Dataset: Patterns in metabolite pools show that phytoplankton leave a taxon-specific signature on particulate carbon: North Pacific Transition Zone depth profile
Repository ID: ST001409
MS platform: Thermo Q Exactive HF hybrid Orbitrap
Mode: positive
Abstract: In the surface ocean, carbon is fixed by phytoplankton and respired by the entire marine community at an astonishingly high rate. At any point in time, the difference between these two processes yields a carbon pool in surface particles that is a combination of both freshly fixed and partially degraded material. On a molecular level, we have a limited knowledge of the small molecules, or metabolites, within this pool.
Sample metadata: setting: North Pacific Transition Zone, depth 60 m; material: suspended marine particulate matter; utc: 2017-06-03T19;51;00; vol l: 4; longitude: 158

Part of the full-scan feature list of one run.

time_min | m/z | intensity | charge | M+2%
2.18 | 324.846 | 3.2e5 | - | -
2.23 | 183.102 | 2.0e6 | 1 | -
2.23 | 119.086 | 1.1e6 | 1 | -
2.23 | 218.139 | 8.7e5 | 1 | -
2.23 | 91.055 | 7.3e5 | - | -
2.23 | 147.080 | 5.8e5 | - | -
2.23 | 137.096 | 5.6e5 | - | -
2.23 | 123.081 | 3.6e5 | - | -
2.23 | 181.026 | 3.5e5 | - | -
2.24 | 165.091 | 1.4e6 | 1 | -
2.24 | 202.180 | 9.1e5 | 1 | -
2.29 | 227.175 | 8.3e5 | 1 | -
2.29 | 210.160 | 3.1e5 | - | -
2.30 | 182.118 | 7.6e6 | 1 | -
2.30 | 151.096 | 3.7e6 | 1 | 2
2.30 | 168.123 | 2.3e6 | - | -
2.30 | 132.102 | 1.8e6 | 1 | -
2.30 | 239.139 | 1.0e6 | 1 | -
2.30 | 166.098 | 4.4e5 | - | -
2.30 | 282.170 | 4.3e5 | 1 | -
2.30 | 130.086 | 3.1e5 | - | -
2.30 | 262.165 | 2.9e5 | - | -
2.30 | 187.144 | 2.9e5 | - | -
2.32 | 124.087 | 6.8e6 | 1 | 2
2.32 | 200.128 | 2.3e6 | 1 | -
2.32 | 125.082 | 2.1e6 | 1 | 21
2.32 | 153.074 | 1.7e6 | 1 | 4
2.32 | 100.076 | 1.2e6 | - | -
2.32 | 165.113 | 8.9e5 | 1 | 6
2.32 | 185.100 | 7.3e5 | - | -
2.32 | 247.167 | 6.1e5 | - | -
2.32 | 111.056 | 5.9e5 | - | -
2.32 | 118.065 | 4.3e5 | - | -
2.32 | 228.123 | 3.5e5 | - | -
2.33 | 284.149 | 2.4e6 | 1 | -
2.33 | 98.072 | 1.2e6 | - | -
2.33 | 97.076 | 8.1e5 | 1 | -
2.33 | 164.107 | 3.4e5 | - | -
2.36 | 101.071 | 1.8e6 | 1 | -
2.39 | 125.071 | 1.5e6 | 1 | -
2.39 | 110.072 | 7.5e5 | - | -
2.39 | 94.046 | 6.7e5 | - | -
2.41 | 109.076 | 4.7e5 | 1 | -
2.44 | 445.166 | 4.6e5 | - | -
2.46 | 88.113 | 2.4e6 | - | -
2.70 | 123.055 | 5.2e5 | 1 | -
2.82 | 296.046 | 4.4e5 | - | -
3.00 | 101.071 | 9.1e5 | - | -
3.09 | 400.244 | 6.9e5 | - | -
3.12 | 284.149 | 4.6e5 | - | -
3.20 | 92.037 | 3.8e5 | - | -
3.26 | 353.936 | 2.8e6 | - | -
3.26 | 355.934 | 1.2e6 | 1 | -
3.26 | 383.218 | 5.4e5 | 1 | -
3.26 | 444.270 | 4.8e5 | - | -
3.27 | 237.911 | 1.1e6 | 1 | -
3.29 | 144.982 | 1.1e7 | 1 | 44
3.29 | 233.915 | 5.2e6 | 1 | 89
3.29 | 324.846 | 8.4e5 | 1 | 45
3.29 | 322.847 | 6.0e5 | 1 | -
3.29 | 442.869 | 3.2e5 | - | -
3.58 | 252.109 | 3.7e5 | 1 | -
3.63 | 171.084 | 6.3e6 | 1 | -
3.63 | 153.074 | 3.5e6 | 1 | -
3.63 | 139.050 | 3.3e5 | - | -
3.64 | 121.040 | 4.2e5 | - | -
3.69 | 250.988 | 5.8e6 | - | -
3.69 | 292.014 | 4.5e5 | - | -
3.69 | 338.342 | 4.3e5 | 1 | -
3.69 | 172.091 | 3.4e5 | - | -
3.73 | 61.040 | 1.2e6 | - | -
3.75 | 150.113 | 1.6e6 | 1 | -
3.75 | 111.092 | 8.8e5 | 1 | -
3.75 | 282.279 | 3.3e5 | - | -
3.78 | 193.120 | 6.4e6 | 1 | -
3.78 | 315.301 | 3.1e5 | 1 | -
3.79 | 181.127 | 3.9e5 | - | -
3.82 | 143.082 | 2.9e5 | - | -
3.90 | 125.082 | 5.9e5 | - | -
3.95 | 88.076 | 6.2e5 | 1 | -
4.05 | 124.039 | 4.1e5 | 1 | -
4.10 | 270.134 | 5.2e5 | 1 | -
4.22 | 154.053 | 6.2e5 | - | -
4.28 | 214.064 | 4.5e5 | - | -
4.51 | 268.104 | 4.2e6 | 1 | -
4.51 | 479.192 | 7.5e5 | 1 | -
4.51 | 273.089 | 6.1e5 | 1 | -
4.76 | 136.062 | 9.3e6 | 1 | -
4.97 | 312.040 | 1.3e6 | 1 | -
4.97 | 126.066 | 1.1e6 | - | -
5.00 | 268.014 | 7.0e5 | - | -
5.00 | 265.003 | 6.9e5 | - | -
5.08 | 114.066 | 4.0e5 | - | -
5.12 | 200.049 | 3.6e5 | - | -
5.32 | 181.102 | 6.0e5 | - | -
5.37 | 88.076 | 4.9e5 | - | -
5.40 | 154.053 | 1.7e6 | 1 | 5
5.41 | 94.046 | 4.8e5 | - | -
5.41 | 215.106 | 4.7e5 | 1 | -
5.43 | 90.092 | 9.7e5 | 1 | -
